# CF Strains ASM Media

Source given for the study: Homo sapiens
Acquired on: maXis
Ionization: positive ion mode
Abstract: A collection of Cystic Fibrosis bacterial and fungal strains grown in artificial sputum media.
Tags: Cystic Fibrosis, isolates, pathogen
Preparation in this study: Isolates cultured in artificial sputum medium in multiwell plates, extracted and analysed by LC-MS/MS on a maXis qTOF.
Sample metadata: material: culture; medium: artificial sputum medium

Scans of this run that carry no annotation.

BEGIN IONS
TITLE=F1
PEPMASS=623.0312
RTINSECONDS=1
540.004 100
623.031 89
477.992 29
415.978 27
475.994 25
393.967 22
413.984 22
331.958 21
329.963 18
478.986 17
274.936 16
80.950 16
395.960 16
353.957 15
END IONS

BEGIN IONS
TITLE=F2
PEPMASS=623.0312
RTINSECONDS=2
540.002 100
623.032 96
558.013 71
475.997 36
477.992 34
455.984 28
457.983 26
308.936 20
491.794 19
620.960 19
289.939 17
541.010 16
559.012 15
415.967 15
END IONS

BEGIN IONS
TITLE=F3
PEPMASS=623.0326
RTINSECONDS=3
540.008 100
623.033 89
558.014 26
477.998 23
393.977 21
455.986 21
331.952 20
457.977 19
311.945 18
373.989 18
413.986 18
249.966 17
475.992 17
125.988 15
END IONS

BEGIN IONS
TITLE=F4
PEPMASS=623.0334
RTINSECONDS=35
540.011 100
623.031 96
477.989 34
164.931 29
290.925 22
136.062 20
290.002 18
373.965 18
413.972 17
541.008 17
393.965 17
332.075 16
558.027 16
141.010 14
END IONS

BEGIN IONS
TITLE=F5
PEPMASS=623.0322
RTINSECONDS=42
623.034 100
540.006 69
477.992 34
476.000 22
413.974 18
541.014 17
136.064 17
540.079 16
316.947 15
393.970 15
211.123 14
274.943 14
291.943 13
330.957 13
END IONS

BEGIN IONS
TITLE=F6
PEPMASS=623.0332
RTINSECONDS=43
540.002 100
623.035 84
558.016 41
216.085 34
136.064 30
475.994 30
393.969 23
331.952 21
271.146 16
125.995 15
332.073 15
175.118 14
186.960 13
375.948 13
END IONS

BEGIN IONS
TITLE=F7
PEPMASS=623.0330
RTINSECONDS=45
623.030 100
540.009 70
477.992 35
558.009 31
216.089 20
455.985 20
395.969 20
125.996 19
332.076 19
475.989 18
541.001 17
413.977 16
415.970 16
175.116 15
END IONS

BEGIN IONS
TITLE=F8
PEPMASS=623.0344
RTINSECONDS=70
623.027 100
540.004 69
558.021 39
477.993 36
413.983 26
216.094 26
289.948 23
475.998 20
455.989 20
415.980 19
542.654 19
110.075 18
457.973 18
267.937 17
END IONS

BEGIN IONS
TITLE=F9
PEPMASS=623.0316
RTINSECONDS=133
623.028 100
540.002 90
415.971 49
477.987 36
475.991 31
558.017 29
248.984 29
351.968 26
373.958 26
391.967 26
329.961 25
331.961 23
289.907 22
521.826 19
END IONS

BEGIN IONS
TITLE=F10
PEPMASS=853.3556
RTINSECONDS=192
407.194 100
408.195 38
688.273 30
518.224 24
853.349 23
217.085 23
447.176 21
644.025 19
130.102 18
320.119 18
167.082 17
807.404 17
155.083 17
706.385 17
END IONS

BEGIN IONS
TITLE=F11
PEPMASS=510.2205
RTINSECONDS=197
136.078 100
213.124 55
473.244 21
174.102 21
405.146 20
177.092 20
335.139 19
158.092 19
119.060 18
159.192 18
345.177 18
98.020 18
354.165 18
226.157 18
END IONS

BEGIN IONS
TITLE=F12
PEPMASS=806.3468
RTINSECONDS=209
219.137 100
213.157 28
426.092 20
318.199 19
444.209 17
564.254 16
734.088 16
132.076 15
426.213 14
185.165 13
319.207 13
664.260 13
215.081 13
220.140 13
END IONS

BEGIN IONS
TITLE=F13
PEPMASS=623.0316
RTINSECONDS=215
623.033 100
540.010 71
558.017 51
351.966 42
455.979 41
289.942 35
393.966 33
475.992 32
208.072 29
415.965 29
345.000 27
346.204 25
353.940 25
116.069 25
END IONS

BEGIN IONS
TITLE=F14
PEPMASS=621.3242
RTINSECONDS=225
405.211 100
120.085 65
540.006 45
320.123 45
263.103 42
433.208 41
286.141 31
235.108 28
258.148 27
387.205 27
621.320 27
475.992 23
331.164 23
334.928 23
END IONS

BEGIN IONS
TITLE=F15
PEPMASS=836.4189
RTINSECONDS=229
836.418 100
705.325 46
687.313 34
706.324 19
688.317 18
592.240 17
517.213 17
535.215 16
272.159 14
416.159 12
320.122 12
574.230 12
198.084 11
586.265 11
END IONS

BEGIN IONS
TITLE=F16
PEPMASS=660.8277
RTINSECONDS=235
329.182 100
428.250 78
470.190 61
173.130 47
200.139 45
429.244 36
303.150 31
258.145 29
330.182 27
219.132 27
245.183 25
106.050 25
302.149 24
276.154 21
END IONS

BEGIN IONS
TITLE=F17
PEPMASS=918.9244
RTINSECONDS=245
537.241 100
591.363 71
177.097 70
759.833 70
677.280 66
788.889 66
172.067 64
430.977 63
274.093 62
217.138 59
684.781 59
740.830 59
763.058 59
914.282 59
END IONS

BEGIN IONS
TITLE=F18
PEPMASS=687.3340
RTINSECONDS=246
229.156 100
440.252 30
230.159 16
619.267 14
217.121 12
212.107 11
564.348 11
220.151 10
467.726 10
571.297 10
647.302 10
188.073 10
215.144 10
685.406 9
END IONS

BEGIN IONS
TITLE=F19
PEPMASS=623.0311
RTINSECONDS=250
623.035 100
477.989 61
540.005 53
136.079 38
558.017 38
455.995 32
541.012 29
213.118 28
480.088 28
311.951 27
475.997 27
84.045 25
244.077 23
248.977 22
END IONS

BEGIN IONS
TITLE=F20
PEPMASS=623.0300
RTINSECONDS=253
540.006 100
623.031 90
393.973 45
558.013 41
415.980 28
477.005 25
129.111 23
136.075 23
86.098 23
229.130 22
130.051 22
334.227 22
477.989 22
120.087 21
END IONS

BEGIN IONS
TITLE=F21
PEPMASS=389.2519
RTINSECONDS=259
389.252 100
217.128 19
348.216 18
130.053 17
299.111 17
313.059 17
202.107 16
159.071 16
127.046 13
149.026 13
110.071 13
250.957 12
341.160 12
214.001 11
END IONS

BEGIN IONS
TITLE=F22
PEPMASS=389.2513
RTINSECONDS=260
389.253 100
149.024 19
113.154 19
271.195 18
143.101 17
111.053 17
273.708 14
266.158 14
269.012 14
81.045 13
231.157 13
353.122 13
120.082 13
245.141 13
END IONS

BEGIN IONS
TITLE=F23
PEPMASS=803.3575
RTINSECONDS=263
521.200 100
620.266 78
438.160 47
539.212 39
522.208 32
136.078 25
247.112 23
183.112 22
373.240 21
540.213 19
346.177 19
621.277 19
265.115 19
137.079 18
END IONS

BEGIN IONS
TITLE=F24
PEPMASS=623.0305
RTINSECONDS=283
623.028 100
540.003 98
477.996 32
129.102 31
558.016 29
189.132 20
244.863 20
272.138 18
465.046 18
312.999 18
560.030 18
110.071 17
181.092 17
382.847 17
END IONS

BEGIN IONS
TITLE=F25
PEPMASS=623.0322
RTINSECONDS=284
623.031 100
540.007 59
477.985 35
558.015 24
393.961 19
413.980 18
541.007 16
353.956 15
137.115 14
455.984 14
245.913 14
290.954 13
153.052 13
237.122 13
END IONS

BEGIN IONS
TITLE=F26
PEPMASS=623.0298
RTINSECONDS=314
623.030 100
540.007 42
415.977 29
393.969 26
331.957 24
455.983 21
148.910 20
413.982 18
232.934 18
558.016 17
194.118 16
283.003 16
294.876 16
170.992 15
END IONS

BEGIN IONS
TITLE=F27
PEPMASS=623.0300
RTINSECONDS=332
623.034 100
540.001 82
558.007 76
477.988 66
393.970 58
541.004 37
559.015 35
310.016 34
351.962 34
415.973 31
183.952 31
354.176 31
301.121 30
103.007 29
END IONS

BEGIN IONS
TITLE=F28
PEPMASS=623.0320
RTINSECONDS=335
540.004 100
621.416 54
623.031 51
393.967 27
457.973 25
351.954 24
415.978 24
558.027 24
373.959 23
477.985 22
541.006 22
125.995 20
475.997 20
450.966 20
END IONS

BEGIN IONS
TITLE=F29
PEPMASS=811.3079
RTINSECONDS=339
425.136 100
426.138 24
427.135 18
425.193 5
428.132 4
409.161 3
411.167 3
252.284 2
410.157 2
424.824 2
413.183 2
END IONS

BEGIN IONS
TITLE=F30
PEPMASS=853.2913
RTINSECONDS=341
409.162 100
410.168 48
467.121 16
463.102 16
410.248 13
471.132 12
366.846 12
526.071 12
469.122 12
373.224 11
622.145 11
697.191 11
192.998 10
461.124 10
END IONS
